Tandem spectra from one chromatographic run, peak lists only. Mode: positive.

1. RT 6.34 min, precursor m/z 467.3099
+ [up to 10%]: 118.0914, 135.1214, 176.9413, 261.0054, 288.7881, 298.8998, 301.1298, 337.1540, 369.1586, 400.7869, 411.2175, 421.2472, 425.1479, 441.9735, 452.2317, 464.3001, 464.9976 | ++ [10 to 30%]: 215.1498, 233.1778, 388.2400, 411.9783 | ++++ [over 70%]: 467.3118

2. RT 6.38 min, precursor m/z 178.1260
+ [up to 10%]: 94.0616, 114.0910, 121.0063, 123.1178, 134.9258, 135.9279 | ++ [10 to 30%]: 119.0486 | ++++ [over 70%]: 178.1232

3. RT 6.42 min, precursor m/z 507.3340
+ [up to 10%]: 115.9568, 179.1762, 185.0102, 187.0853, 204.0373, 211.0640, 227.0151, 227.0937, 243.0472, 252.9042, 259.1101, 339.0110, 439.7828, 441.9615, 452.2475, 459.9746, 460.8329, 468.0446, 469.7572, 477.0426, 479.8529, 481.7931, 481.8267, 501.4129, 504.3199, 505.3508 | ++ [10 to 30%]: 169.9710, 421.2656 | ++++ [over 70%]: 507.3350

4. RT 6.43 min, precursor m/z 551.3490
+++ [30 to 70%]: 115.9587, 160.9597, 231.8575, 234.9519, 242.2812, 318.8661, 326.8033, 329.9548, 338.8404, 403.2446, 453.6895, 465.2515, 465.6673, 473.0912, 483.7886, 492.7895, 513.9962, 532.0038, 545.0144 | ++++ [over 70%]: 133.9704, 181.0216, 196.9762, 216.8502, 223.7980, 256.8273, 259.1240, 549.2965

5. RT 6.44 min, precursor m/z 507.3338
+ [up to 10%]: 81.0717, 142.0581, 156.9825, 157.1225, 217.1113, 249.0795, 263.9539, 281.1662, 306.0886, 359.8135, 385.8432, 402.1496, 409.7204, 423.2214, 441.9588, 486.0073, 486.1732, 486.8553, 504.5027 | ++ [10 to 30%]: 190.8743, 291.0493, 311.2928 | ++++ [over 70%]: 507.3300

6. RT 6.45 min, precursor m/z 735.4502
+ [up to 10%]: 87.0444, 117.0667, 150.0516, 173.1282, 204.0894, 204.1291, 341.0272, 380.1969, 403.1591, 405.3430, 407.1583, 436.7771, 470.8899, 487.3416, 506.9730, 522.9581, 524.9095, 526.8470, 595.1234, 606.5823, 632.4028, 643.1574, 644.4454, 648.4317, 655.0802, 673.1693, 675.6022, 684.0407, 685.0264, 689.4537, 690.4755, 692.3030, 692.4749, 717.0083, 728.3035 | ++++ [over 70%]: 735.4517

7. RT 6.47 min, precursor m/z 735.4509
+ [up to 10%]: 126.9487, 155.9760, 278.8668, 291.2403, 340.9030, 374.7211, 377.2567, 421.1422, 465.1467, 513.8518, 515.3323, 582.9438, 585.3868, 589.3628, 601.6697, 603.1160, 623.7462, 631.3643, 643.4249, 657.0613, 658.9999, 670.3012, 670.8683, 673.1573, 689.4547, 696.7136, 703.2114, 703.3413, 732.5159 | ++ [10 to 30%]: 145.0887, 196.9891, 658.1340 | ++++ [over 70%]: 735.4448

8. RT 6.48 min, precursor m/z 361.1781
+ [up to 10%]: 85.1004, 93.0713, 137.9677, 147.1191, 163.1113, 184.9855, 228.0023, 243.0363, 252.0595, 255.2325, 269.2562, 289.9081, 316.8845, 327.2735, 331.1714, 339.2200, 354.3087, 359.2606 | ++ [10 to 30%]: 150.9364 | ++++ [over 70%]: 361.1765

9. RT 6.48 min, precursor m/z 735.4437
+ [up to 10%]: 205.0035, 232.8683, 340.0081, 362.8807, 401.0289, 404.8995, 420.8063, 445.2214, 464.9338, 469.6961, 493.3157, 523.8571, 537.8430, 566.0108, 585.4052, 607.0588, 607.9699, 631.3812, 632.9481, 643.4458, 647.3826, 655.1049, 657.0787, 664.9564, 680.9570, 689.3269 | ++ [10 to 30%]: 689.4351, 699.7980 | ++++ [over 70%]: 735.4470

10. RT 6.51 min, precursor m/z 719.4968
+ [up to 10%]: 175.9629, 177.1250, 223.8689, 255.0383, 259.0175, 273.0128, 294.2097, 319.1350, 343.8257, 439.7232, 475.6704, 479.5417, 495.2982, 530.1540, 537.2808, 579.0737, 584.6723, 600.2241, 639.9830, 644.0184, 647.9943, 652.9039, 653.0919, 676.0097, 678.0323, 703.3954 | ++ [10 to 30%]: 90.0547, 200.0353, 293.1244, 480.2802 | ++++ [over 70%]: 719.4946

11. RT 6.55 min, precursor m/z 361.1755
+ [up to 10%]: 89.0563, 90.9778, 111.1152, 148.0011, 157.0409, 193.9290, 201.1219, 201.8809, 233.9848, 241.1703, 259.8408, 262.8296, 266.8842, 271.2192, 283.8650, 293.1459, 309.1488, 314.0915, 319.8017, 336.9363, 341.9985, 359.1707 | ++++ [over 70%]: 361.1790

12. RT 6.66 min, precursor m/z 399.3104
+ [up to 10%]: 74.9316, 92.9431, 113.9604, 133.9493, 139.0416, 142.9626, 151.9814, 168.0090, 196.9478, 203.8886, 212.9148, 214.0183, 226.9158, 226.9847, 229.9251, 254.9308, 269.9412, 287.9452, 313.0677, 315.9815, 344.7857, 347.9915, 377.9983, 382.3009, 395.8925, 395.9726 | ++ [10 to 30%]: 133.9677, 149.9561, 288.9337, 356.0077, 356.9925, 360.9924 | +++ [30 to 70%]: 115.9586, 366.9979, 376.9936 | ++++ [over 70%]: 399.3096

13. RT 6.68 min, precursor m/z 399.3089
+ [up to 10%]: 136.9826, 164.9572, 169.1053, 208.8538, 232.9168, 246.9618, 248.8994, 249.8853, 266.1441, 268.9248, 283.2547, 288.9257, 294.9758, 296.1985, 298.9543, 300.8646, 309.9542, 316.9893, 325.0352, 336.9911, 349.0363, 359.1478, 363.8465, 367.9944, 375.1898, 393.9634, 397.2021 | ++ [10 to 30%]: 229.9228, 251.9342, 286.9306, 375.9978 | +++ [30 to 70%]: 115.9585, 357.0034, 377.0004 | ++++ [over 70%]: 366.9956, 399.3108

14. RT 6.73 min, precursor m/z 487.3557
+ [up to 10%]: 85.1006, 105.0721, 112.9524, 133.9679, 147.1143, 149.9394, 182.9531, 199.0339, 199.8566, 244.8372, 283.1770, 314.8519, 354.7639, 357.1597, 428.0941, 457.0737, 472.2516, 484.3826, 484.4093, 485.3806 | ++++ [over 70%]: 487.3625

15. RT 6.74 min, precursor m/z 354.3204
++ [10 to 30%]: 226.8748, 315.1082 | +++ [30 to 70%]: 77.0049, 89.0423, 115.9517, 131.0865, 142.9744, 145.1082, 148.0938, 221.0443, 246.8289, 295.2734, 313.2618, 313.2915, 314.2987, 318.8779, 331.2567, 331.3236, 332.3075 | ++++ [over 70%]: 331.2929, 354.3174

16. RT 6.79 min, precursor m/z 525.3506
+ [up to 10%]: 133.0843, 174.9889, 176.1403, 177.1106, 215.1427, 216.1420, 273.1880, 293.8024, 313.9907, 315.1441, 324.9400, 327.1909, 331.1949, 390.0616, 403.2511, 432.8769, 440.8149, 449.9197, 471.7426, 486.3081, 487.8713, 501.0184, 509.3959, 510.4151, 521.3953, 523.3407 | ++++ [over 70%]: 525.3550

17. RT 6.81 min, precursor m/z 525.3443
+ [up to 10%]: 89.0586, 99.1180, 150.9289, 175.1290, 183.2090, 184.0712, 185.1151, 243.8781, 295.9813, 302.8173, 326.9622, 336.3000, 355.0324, 389.2617, 406.9745, 431.7497, 456.8141, 458.2488, 465.9893, 470.1248, 476.8245, 477.2710, 478.1364, 488.2798, 500.9750, 506.9423, 509.3594, 509.3953, 523.3143 | ++ [10 to 30%]: 117.0912, 242.2785, 273.1870, 302.2067, 327.1959 | ++++ [over 70%]: 525.3515

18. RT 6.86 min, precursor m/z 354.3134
++ [10 to 30%]: 99.0679, 156.9861, 170.9157, 184.9790, 228.1820, 259.0092, 264.9097, 268.9247, 294.0396, 295.2815, 306.9267, 308.9047, 313.2659, 313.3030, 313.3261, 314.2871, 331.9139, 335.2966, 351.1367 | +++ [30 to 70%]: 113.0815, 197.1743, 332.3098, 336.1735 | ++++ [over 70%]: 331.3045

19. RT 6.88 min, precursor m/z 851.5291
+ [up to 10%]: 89.0114, 133.9720, 177.1059, 194.1214, 196.8733, 262.1902, 283.2569, 302.1284, 331.8131, 333.0648, 383.9956, 399.2531, 428.8110, 457.9769, 497.2799, 548.8570, 570.2112, 585.2765, 630.4056, 654.7899, 668.4073, 690.4452, 746.1319, 753.0825, 760.5443, 805.4985, 805.5305, 807.5278, 846.0392, 847.5850, 848.6161, 849.5870, 849.6819 | ++ [10 to 30%]: 87.0436, 806.5223 | ++++ [over 70%]: 851.5312

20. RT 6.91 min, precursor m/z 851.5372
+ [up to 10%]: 151.0034, 211.0128, 251.1068, 339.0271, 372.7682, 418.0525, 440.0578, 447.8981, 459.1335, 475.2952, 501.1084, 514.6589, 518.6846, 539.7421, 595.7613, 604.4041, 688.1599, 698.7786, 773.8554, 777.8071, 781.1174, 794.9778, 795.4464, 807.5624, 832.2944, 837.4997, 849.5272 | ++ [10 to 30%]: 805.5287, 806.5323 | ++++ [over 70%]: 851.5331

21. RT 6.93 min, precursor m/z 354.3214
+ [up to 10%]: 112.0663, 113.0757, 173.1346, 317.2056 | ++ [10 to 30%]: 75.0264, 84.9583, 97.1026, 99.0617, 137.9622, 147.0812, 149.0674, 213.1627, 217.9840, 227.0167, 267.2457, 281.1836, 296.2883, 312.8743, 313.2867, 332.2998, 333.3058, 336.3286 | +++ [30 to 70%]: 354.3161 | ++++ [over 70%]: 331.3045

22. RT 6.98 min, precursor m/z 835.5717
+ [up to 10%]: 147.0822, 165.9755, 330.7780, 334.0511, 391.2247, 407.9952, 414.2659, 444.8632, 501.1335, 555.3732, 649.2506, 661.4856, 661.7888, 779.5953, 793.9553, 833.4740 | ++ [10 to 30%]: 291.2286, 487.0670, 773.9979 | ++++ [over 70%]: 835.5797

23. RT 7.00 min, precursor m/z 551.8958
++ [10 to 30%]: 133.9693, 217.9855, 256.9261, 263.0812, 291.2130, 329.2007, 349.2576, 389.9622, 390.2596, 429.2625, 477.9667, 502.7340, 505.3360, 506.3291, 523.6735, 543.3949 | +++ [30 to 70%]: 117.0990, 273.1866, 493.9287 | ++++ [over 70%]: 215.1474

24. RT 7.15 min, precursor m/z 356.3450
+ [up to 10%]: 77.0006, 83.0837, 97.0999, 101.0430, 121.1024, 124.1194, 126.1351, 155.0875, 165.0996, 177.1655, 199.0083, 221.2285, 240.2470, 251.9317, 256.1282, 261.2559, 295.2912, 303.2782, 304.3118, 310.2365, 311.3071, 332.2997, 332.3167, 335.3383, 337.0299, 337.2437, 339.2644 | ++ [10 to 30%]: 85.0483, 147.0837, 248.8797, 321.3200, 333.2911, 339.3513, 354.3273 | +++ [30 to 70%]: 331.3034 | ++++ [over 70%]: 338.3445

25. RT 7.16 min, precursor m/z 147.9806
+ [up to 10%]: 124.9664, 134.9646, 147.9830 | ++ [10 to 30%]: 133.9593 | ++++ [over 70%]: 123.9640

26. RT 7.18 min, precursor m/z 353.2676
+ [up to 10%]: 77.0029, 100.0667, 103.0598, 117.0709, 135.0884, 147.0811, 169.0654, 177.1332, 242.9919, 277.8776, 285.2675, 314.2960, 328.8874, 333.3065, 335.2905, 349.3090, 350.3128, 351.1929, 351.2506 | ++ [10 to 30%]: 104.0633, 115.0590, 131.0962, 145.1137, 222.1625, 310.3081, 313.2928, 329.0033, 349.1675 | +++ [30 to 70%]: 332.3055 | ++++ [over 70%]: 331.2999, 353.2726

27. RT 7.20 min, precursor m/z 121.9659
+ [up to 10%]: 103.9558, 113.8897 | +++ [30 to 70%]: 113.9646 | ++++ [over 70%]: 121.9656

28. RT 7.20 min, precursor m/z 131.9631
+ [up to 10%]: 98.9710, 108.9134, 108.9864, 122.0122, 122.9658, 123.9642 | ++ [10 to 30%]: 86.0974, 131.9621 | ++++ [over 70%]: 121.9651

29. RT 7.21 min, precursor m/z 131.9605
+ [up to 10%]: 90.9040, 121.9039, 123.9568 | ++ [10 to 30%]: 86.0977 | +++ [30 to 70%]: 131.9631 | ++++ [over 70%]: 121.9656

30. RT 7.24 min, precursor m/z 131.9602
+ [up to 10%]: 90.9036, 103.9567, 118.9106 | ++ [10 to 30%]: 86.0962, 123.9648, 131.9614 | ++++ [over 70%]: 121.9667

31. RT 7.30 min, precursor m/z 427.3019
+ [up to 10%]: 171.1333, 240.9428, 288.0776, 381.7751, 385.2449, 386.9884, 425.3338, 425.3558 | ++++ [over 70%]: 427.3054

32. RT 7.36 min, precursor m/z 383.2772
+ [up to 10%]: 119.0863, 132.9724, 144.9779, 185.1178, 189.1644, 191.0637, 203.0594, 243.1747, 317.3236, 338.3618, 338.8738, 339.2658, 342.0142, 362.9140, 381.1915 | ++ [10 to 30%]: 187.1463, 381.3203 | ++++ [over 70%]: 383.2800

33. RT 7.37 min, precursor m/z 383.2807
+ [up to 10%]: 113.9640, 190.8672, 203.1370, 239.0113, 282.2415, 305.2452, 339.3257, 342.8683, 378.1797 | ++ [10 to 30%]: 381.3309 | ++++ [over 70%]: 383.2767

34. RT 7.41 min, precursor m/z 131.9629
+ [up to 10%]: 86.0954, 87.1015, 103.9550, 121.9431, 122.9661, 123.9637 | +++ [30 to 70%]: 131.9624 | ++++ [over 70%]: 121.9658

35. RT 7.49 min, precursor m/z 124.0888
++ [10 to 30%]: 83.0591 | ++++ [over 70%]: 124.0873

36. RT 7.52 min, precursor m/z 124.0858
++ [10 to 30%]: 113.9629 | ++++ [over 70%]: 124.0877

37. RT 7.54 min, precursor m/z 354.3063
+ [up to 10%]: 77.0055, 100.0636, 111.1125, 135.0825, 149.0989, 151.0973, 169.8705, 180.0472, 193.1591, 260.8537, 273.1133, 285.7916, 289.7845, 293.8501, 295.2833, 309.1927, 314.2878, 330.7977, 331.2542, 349.3036 | ++ [10 to 30%]: 75.0248, 101.0574, 111.0611, 113.9633, 115.9620, 127.0976, 131.0907, 137.1292, 170.1133, 202.8726, 268.8406, 332.2990, 333.3098 | +++ [30 to 70%]: 313.2904 | ++++ [over 70%]: 331.3011

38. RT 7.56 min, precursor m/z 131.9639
+ [up to 10%]: 86.0991, 113.9617, 122.9679, 123.9643 | ++ [10 to 30%]: 131.9625 | ++++ [over 70%]: 121.9654

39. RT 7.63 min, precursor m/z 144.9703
+ [up to 10%]: 122.9686, 123.9653 | +++ [30 to 70%]: 131.9616 | ++++ [over 70%]: 121.9661

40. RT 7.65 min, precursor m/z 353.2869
+ [up to 10%]: 75.0274, 77.0060, 97.0401, 99.0689, 125.1289, 129.0733, 145.1059, 177.1132, 202.1703, 224.8108, 261.2325, 266.1093, 303.2876, 322.3036, 330.8207, 332.8477, 333.1687, 351.2258, 351.3000 | ++ [10 to 30%]: 111.0597, 117.0722, 131.0950, 143.0906, 235.2409, 295.2821, 303.8083, 313.2973, 315.3040, 331.9250, 332.2999 | ++++ [over 70%]: 331.3038

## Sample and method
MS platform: maXis
Study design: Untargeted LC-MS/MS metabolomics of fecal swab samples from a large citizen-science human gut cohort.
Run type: blank
Project: AmericanGut3K dataset
Keywords: Fecal
